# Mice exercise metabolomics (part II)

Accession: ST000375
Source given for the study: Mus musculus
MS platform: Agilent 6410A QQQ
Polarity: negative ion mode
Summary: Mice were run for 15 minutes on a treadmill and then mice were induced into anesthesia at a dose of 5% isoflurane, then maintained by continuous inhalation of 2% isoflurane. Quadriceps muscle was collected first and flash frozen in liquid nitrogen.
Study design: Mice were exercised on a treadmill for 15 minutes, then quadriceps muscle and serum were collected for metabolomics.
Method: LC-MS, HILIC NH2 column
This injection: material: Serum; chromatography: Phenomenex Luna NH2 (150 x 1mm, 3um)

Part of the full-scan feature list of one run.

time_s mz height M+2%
120 645.494 1.1e3 -
120 404.298 1.0e3 -
120 663.517 1.0e3 -
120 618.527 1.0e3 -
120 667.556 9.4e2 -
120 884.596 9.3e2 -
121 415.305 4.4e3 -
121 704.577 3.9e3 -
121 856.577 3.0e3 41
121 751.459 2.3e3 -
121 810.677 2.2e3 -
121 808.660 2.1e3 -
121 308.296 1.9e3 -
121 366.332 1.7e3 -
121 692.622 1.6e3 -
121 758.572 1.6e3 -
121 634.610 1.4e3 -
121 309.278 1.4e3 -
121 732.546 1.3e3 -
121 368.320 1.2e3 -
121 908.608 1.2e3 -
121 532.303 1.1e3 -
121 578.552 1.1e3 -
121 668.571 9.0e2 -
121 387.275 8.9e2 -
121 305.248 8.7e2 -
122 350.307 3.3e3 -
122 834.577 3.3e3 -
122 648.628 2.5e3 -
122 573.484 1.9e3 -
122 303.231 1.9e3 -
122 463.302 1.8e3 -
122 644.506 1.3e3 -
122 658.567 1.2e3 -
122 753.471 1.1e3 -
122 438.283 1.0e3 -
122 582.538 9.3e2 -
123 352.322 3.0e3 -
123 364.357 2.3e3 -
123 284.268 1.8e3 -
